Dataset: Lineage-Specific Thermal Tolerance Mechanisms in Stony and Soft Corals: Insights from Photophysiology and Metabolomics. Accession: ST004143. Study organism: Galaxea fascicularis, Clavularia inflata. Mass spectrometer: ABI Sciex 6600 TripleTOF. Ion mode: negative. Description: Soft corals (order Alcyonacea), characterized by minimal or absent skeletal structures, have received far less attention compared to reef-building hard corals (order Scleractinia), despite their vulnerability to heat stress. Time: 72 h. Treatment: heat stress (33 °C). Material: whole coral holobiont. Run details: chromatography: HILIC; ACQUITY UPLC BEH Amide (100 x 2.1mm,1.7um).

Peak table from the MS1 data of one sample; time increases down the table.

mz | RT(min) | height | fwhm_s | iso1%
109.004 | 10.53 | 6.7e6 | 7 | -
121.004 | 10.53 | 3.3e6 | 5 | -
82.030 | 10.53 | 3.0e6 | 5 | -
377.804 | 10.53 | 1.2e6 | 27 | -
161.914 | 10.53 | 7.1e5 | 21 | -
216.854 | 10.53 | 5.0e5 | 14 | -
116.025 | 10.54 | 7.7e6 | 81 | -
136.943 | 10.54 | 3.0e6 | 29 | -
96.970 | 10.54 | 7.1e5 | 55 | -
139.938 | 10.54 | 6.7e5 | 26 | -
109.942 | 10.54 | 5.2e5 | 29 | -
128.968 | 10.55 | 9.9e6 | 27 | -
122.000 | 10.55 | 7.2e6 | 10 | -
118.005 | 10.56 | 7.6e6 | 33 | -
82.030 | 10.58 | 3.5e6 | 9 | -
122.036 | 10.59 | 3.0e6 | 45 | -
110.940 | 10.61 | 4.2e6 | 35 | -
82.041 | 10.62 | 4.6e6 | 5 | -
112.015 | 10.62 | 3.1e6 | 9 | -
93.009 | 10.65 | 9.8e6 | 9 | -
99.020 | 10.65 | 8.7e6 | 9 | -
107.036 | 10.65 | 2.8e6 | 48 | -
102.010 | 10.65 | 2.3e6 | 29 | -
79.030 | 10.68 | 9.0e6 | 11 | -
112.015 | 10.69 | 3.5e6 | 5 | -
99.020 | 10.73 | 8.8e6 | 4 | -
128.968 | 10.73 | 8.0e6 | 3 | -
121.004 | 10.73 | 3.0e6 | 5 | -
82.041 | 10.74 | 4.9e6 | 3 | -
105.046 | 10.75 | 2.6e6 | 19 | -
112.015 | 10.76 | 3.2e6 | 4 | -
99.020 | 10.77 | 8.9e6 | 5 | -
85.007 | 10.82 | 1.4e6 | 3 | -
122.000 | 10.83 | 5.7e6 | 14 | -
82.041 | 10.83 | 5.1e6 | 9 | -
109.041 | 10.83 | 2.6e6 | 6 | -
82.030 | 10.84 | 3.6e6 | 5 | -
112.015 | 10.84 | 3.4e6 | 8 | -
87.020 | 10.85 | 8.4e6 | 78 | -
110.000 | 10.89 | 2.5e6 | 65 | -
82.030 | 10.90 | 3.4e6 | 4 | -
112.015 | 10.96 | 3.3e6 | 6 | -
85.006 | 10.96 | 1.3e6 | 4 | -
82.030 | 10.97 | 3.3e6 | 3 | -
93.009 | 10.98 | 9.7e6 | 3 | -
99.020 | 10.98 | 9.0e6 | 3 | -
103.015 | 10.98 | 5.9e6 | 7 | -
82.041 | 10.98 | 4.8e6 | 11 | -
90.010 | 11.01 | 8.1e6 | 7 | -
121.004 | 11.03 | 2.9e6 | 18 | 8
82.030 | 11.04 | 3.5e6 | 4 | -
94.981 | 11.05 | 5.7e6 | 46 | -
112.015 | 11.07 | 3.3e6 | 11 | -
121.004 | 11.08 | 3.0e6 | 3 | -
99.020 | 11.09 | 9.1e6 | 11 | -
103.015 | 11.09 | 6.0e6 | 5 | -
82.041 | 11.12 | 4.6e6 | 9 | -
82.030 | 11.12 | 3.2e6 | 6 | -
103.015 | 11.14 | 6.4e6 | 5 | -
90.010 | 11.17 | 8.8e6 | 31 | -
82.030 | 11.19 | 3.3e6 | 5 | -
74.004 | 11.19 | 6.8e5 | 38 | -
122.000 | 11.21 | 6.5e6 | 14 | -
103.030 | 11.21 | 5.7e5 | 15 | -
93.009 | 11.23 | 9.1e6 | 10 | -
82.041 | 11.23 | 4.2e6 | 26 | -
121.004 | 11.23 | 3.4e6 | 11 | -
103.015 | 11.26 | 6.8e6 | 4 | -
82.030 | 11.26 | 3.5e6 | 3 | -
112.015 | 11.26 | 2.6e6 | 6 | -
85.001 | 11.26 | 5.2e5 | 34 | -
121.004 | 11.31 | 3.3e6 | 5 | -
99.020 | 11.35 | 9.1e6 | 10 | -
82.030 | 11.35 | 3.4e6 | 10 | -
93.009 | 11.41 | 8.6e6 | 3 | -
99.020 | 11.41 | 8.1e6 | 3 | -
103.015 | 11.41 | 7.6e6 | 4 | -
122.000 | 11.42 | 7.0e6 | 17 | -
99.020 | 11.45 | 8.5e6 | 5 | -
121.004 | 11.46 | 3.2e6 | 8 | -
107.036 | 11.46 | 2.1e6 | 3 | -
128.968 | 11.49 | 9.4e6 | 52 | -
93.009 | 11.50 | 9.1e6 | 3 | -
94.981 | 11.50 | 3.9e6 | 3 | -
112.015 | 11.50 | 3.2e6 | 7 | -
82.030 | 11.53 | 3.5e6 | 19 | -
99.020 | 11.55 | 8.7e6 | 6 | -
112.999 | 11.55 | 2.3e6 | 83 | -
121.004 | 11.56 | 3.1e6 | 7 | -
93.009 | 11.59 | 8.5e6 | 6 | -
112.015 | 11.61 | 2.8e6 | 5 | -
118.005 | 11.63 | 7.5e6 | 69 | -
112.999 | 11.63 | 2.4e6 | 9 | -
85.001 | 11.63 | 5.5e5 | 27 | -
128.968 | 11.66 | 9.7e6 | 12 | -
99.020 | 11.66 | 9.0e6 | 4 | -
122.000 | 11.67 | 6.7e6 | 12 | -
82.041 | 11.67 | 4.0e6 | 5 | -
121.004 | 11.70 | 3.4e6 | 6 | -
93.009 | 11.72 | 9.3e6 | 9 | -
99.020 | 11.76 | 8.9e6 | 14 | -
90.010 | 11.76 | 8.4e6 | 12 | -
121.004 | 11.76 | 3.2e6 | 9 | -
110.000 | 11.76 | 2.2e6 | 15 | -
109.004 | 11.79 | 6.4e6 | 15 | -
87.020 | 11.82 | 5.2e6 | 8 | -
128.968 | 11.90 | 9.7e6 | 7 | -
93.009 | 11.91 | 8.2e6 | 3 | -
90.010 | 11.91 | 7.8e6 | 7 | -
122.000 | 11.92 | 7.1e6 | 9 | -
94.981 | 11.92 | 3.6e6 | 6 | -
121.004 | 11.96 | 3.3e6 | 7 | -
82.030 | 11.96 | 3.2e6 | 5 | -
